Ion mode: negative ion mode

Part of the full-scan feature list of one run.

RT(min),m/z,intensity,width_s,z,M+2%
0.92,103.925,2.1e1,3,-,-
0.94,463.037,4.4e1,3,-,-
0.94,207.054,3.0e1,4,-,-
0.94,117.021,2.5e1,5,-,-
0.95,1102.210,3.9e1,2,-,-
0.95,129.021,3.3e1,5,-,-
0.95,607.076,2.8e1,5,-,-
0.96,798.029,3.0e1,4,-,-
0.96,561.009,2.1e1,4,-,-
0.96,195.912,3.5e1,6,-,-
0.96,675.974,3.4e1,3,-,-
0.96,149.917,1.9e1,8,-,-
0.99,318.747,4.4e1,2,-,-
0.99,362.721,4.2e1,6,-,-
0.99,376.040,1.8e1,3,-,-
0.99,457.013,1.6e1,4,-,-
1.00,323.033,4.2e1,3,-,-
1.00,700.968,3.7e1,3,-,-
1.00,261.075,1.8e1,4,-,-
1.01,697.850,2.2e1,7,-,-
1.01,579.999,2.0e1,3,-,-
1.01,406.775,1.9e1,6,-,-
1.02,270.850,2.3e1,6,-,-
1.02,221.034,1.3e1,3,-,-
1.03,245.043,1.8e1,4,-,-
1.03,107.992,1.0e1,3,-,-
1.03,490.008,9.1e0,4,-,-
1.04,342.114,3.9e1,6,-,-
1.04,661.923,1.3e1,3,-,-
1.07,129.019,1.7e1,8,-,-
1.07,520.702,7.1e0,5,-,-
1.07,173.013,2.9e1,7,-,-
1.07,152.900,2.0e1,5,-,-
1.09,322.863,2.2e1,8,-,-
1.10,603.003,4.3e1,4,-,-
1.11,366.786,8.9e0,4,-,-
1.12,286.805,1.7e1,5,-,-
1.13,112.989,2.0e1,12,-,-
1.14,277.863,7.1e0,5,-,-
1.15,602.133,1.2e1,4,-,-
1.15,183.017,1.1e1,12,-,-
1.16,554.949,1.3e1,4,-,-
1.18,143.000,3.6e1,3,-,-
1.18,338.071,2.1e1,3,-,-
1.18,436.049,3.4e1,7,-,-
1.18,288.069,2.3e1,4,-,-
1.18,151.895,6.1e0,5,-,-
1.19,391.039,3.5e1,5,-,-
1.19,307.090,3.3e1,5,-,-
1.19,112.985,1.7e1,5,-,-
1.19,643.171,1.6e1,3,-,-
1.20,323.030,2.2e1,7,-,-
1.20,495.940,2.0e1,5,-,-
1.20,189.005,1.7e1,3,-,-
1.21,340.918,6.1e0,4,-,-
1.22,733.089,2.4e1,8,-,-
1.22,611.161,1.3e1,4,-,-
1.22,346.041,1.2e1,6,-,-
1.22,116.933,1.1e1,7,-,-
1.22,606.084,1.0e1,5,-,-
1.23,620.029,1.5e1,5,-,-
1.23,757.031,1.1e1,5,-,-
1.23,705.039,9.1e0,5,-,-
1.23,920.955,9.1e0,8,-,-
1.24,254.086,3.6e1,8,-,-
1.24,128.035,2.2e1,6,-,-
1.24,602.985,2.1e1,5,-,-
1.24,210.090,1.8e1,4,-,-
1.24,112.990,1.5e1,3,-,-
1.25,338.071,1.8e1,3,-,-
1.25,288.072,1.6e1,6,-,-
1.26,856.975,4.1e0,4,-,-
1.27,135.972,5.8e0,4,-,-
1.28,452.040,3.0e1,4,-,-
1.28,458.980,1.8e1,6,-,-
1.28,567.041,7.2e0,2,-,-
1.30,566.065,1.9e1,4,-,-
1.31,163.062,2.7e1,2,-,-
1.32,226.879,1.3e1,6,-,-
1.33,920.973,1.3e1,5,-,-
1.34,733.091,2.5e1,3,-,-
1.34,830.029,6.1e0,4,-,-
1.34,436.048,4.4e1,7,-,-
1.34,739.050,3.7e1,3,-,-
1.34,788.045,2.8e1,3,-,-
1.34,748.058,2.5e1,4,-,-
1.34,195.035,1.9e1,6,-,-
1.34,145.059,1.0e1,7,-,-
1.35,274.997,4.3e1,5,-,-
1.35,817.055,2.5e1,5,-,-
1.35,747.059,2.4e1,5,-,-
1.35,290.987,2.0e1,7,-,-
1.35,538.929,1.5e1,4,-,-
1.36,286.807,9.1e0,5,-,-
1.36,697.107,8.1e0,5,-,-
1.36,1212.029,7.1e0,4,-,-
1.37,362.029,3.9e1,4,-,-
1.37,1152.031,1.5e1,4,-,-
1.37,734.066,1.5e1,5,-,-
1.37,195.976,9.1e0,3,-,-
1.38,161.988,4.5e1,10,-,-
1.38,741.040,4.2e1,7,-,-
1.38,898.957,9.1e0,6,-,-
1.38,1421.171,8.1e0,5,-,-
1.38,359.489,5.4e0,4,-,-
1.39,152.901,2.2e1,7,-,-
1.39,495.932,1.9e1,3,-,-
1.39,773.003,1.8e1,5,-,-
1.39,606.884,9.8e0,4,-,-
1.39,900.964,7.1e0,8,-,-
1.39,1086.160,6.1e0,3,-,-
1.40,769.989,4.5e1,4,-,-
1.40,1154.022,1.3e1,4,-,-
1.40,331.006,8.1e0,4,-,-
1.40,717.076,4.4e1,5,-,-
1.41,458.970,3.5e1,6,-,-
1.41,227.027,1.6e1,10,-,-
1.41,116.018,1.4e1,5,-,-
1.42,687.084,2.3e1,4,-,-
1.42,817.009,2.1e1,4,-,-
1.42,1451.199,8.1e0,4,-,-
1.43,739.048,3.2e1,4,-,-
1.43,1028.131,2.2e1,6,-,-
1.43,818.001,2.1e1,3,-,-
1.43,427.994,1.5e1,5,-,-
1.44,689.088,3.5e1,6,-,-
1.44,455.976,2.5e1,5,-,-
1.44,1085.157,1.1e1,3,-,-
1.44,566.067,9.1e0,4,-,-
1.45,1057.169,2.4e1,6,-,-
1.45,721.031,2.3e1,4,-,-
1.45,769.069,2.0e1,5,-,-
1.45,691.076,1.5e1,5,-,-
1.45,328.062,1.4e1,6,-,-
1.45,996.167,1.2e1,5,-,-
1.45,116.930,1.2e1,4,-,-
1.45,1078.096,1.6e1,2,-,-
1.45,289.067,1.2e1,8,-,-
1.45,1133.088,9.1e0,5,-,-
1.46,160.010,3.5e1,4,-,-
1.46,273.098,2.2e1,4,-,-
1.46,652.143,1.3e1,3,-,-
1.46,714.027,1.2e1,4,-,-
1.46,698.118,9.1e0,3,-,-
1.47,695.124,2.5e1,4,-,-
1.47,717.104,2.4e1,4,-,-
1.47,722.045,1.3e1,6,-,-
1.47,166.101,1.1e1,6,-,-
1.47,135.058,1.0e1,3,-,-
1.48,764.041,4.4e1,6,-,-
1.48,1056.161,4.3e1,9,-,-
1.48,802.004,2.6e1,4,1,-
1.48,495.945,2.2e1,5,-,-
1.48,146.043,2.0e1,3,-,-
1.48,736.081,1.7e1,3,-,-
1.48,620.024,1.2e1,5,-,-
1.48,1108.086,1.0e1,3,-,-
1.48,376.026,9.1e0,5,-,-
1.48,197.062,8.7e0,5,-,-
1.48,671.098,6.1e0,4,-,-
1.48,699.050,5.1e0,5,-,-
1.49,817.024,3.2e1,6,-,-
1.49,330.036,3.0e1,6,-,-
1.49,345.045,2.3e1,4,-,-
1.49,230.955,1.9e1,4,-,-
1.49,752.044,1.0e1,5,-,-
1.50,177.037,1.4e1,7,-,-
1.50,357.001,1.3e1,6,-,-
1.51,428.009,1.2e1,5,-,-
1.51,1060.126,7.6e0,4,-,-
1.51,748.048,3.9e1,5,1,-
1.51,1084.191,3.3e1,6,-,-
1.51,459.977,1.7e1,5,-,-
1.51,847.126,1.5e1,3,-,-
1.51,488.970,1.1e1,3,-,-
1.52,769.054,2.7e1,4,-,-
1.52,493.958,2.6e1,7,-,-
1.52,789.019,2.0e1,5,-,-
1.52,970.200,1.8e1,3,-,-
1.52,441.990,1.2e1,6,-,-
1.53,467.994,2.3e1,3,-,-
1.53,297.124,2.0e1,4,-,-
1.53,116.931,1.5e1,5,-,-
1.54,525.962,1.1e1,4,-,-
1.54,160.895,5.1e0,4,-,-
1.55,542.065,1.3e1,5,-,-
1.56,1023.167,2.9e1,4,-,-
1.56,612.147,1.1e1,5,-,-
1.56,637.117,1.1e1,3,-,-
1.56,777.092,1.0e1,5,-,-
1.56,102.953,9.1e0,3,-,-
1.56,422.050,8.1e0,6,-,-
1.56,662.090,1.4e1,4,-,-
1.56,620.034,1.1e1,4,-,-
1.56,358.485,6.1e0,2,-,-
1.57,758.045,3.3e1,4,-,-
1.57,565.059,2.9e1,7,-,-
1.58,142.998,8.1e0,4,-,-
1.59,227.018,1.5e1,3,-,-
1.59,168.888,1.2e1,5,-,-
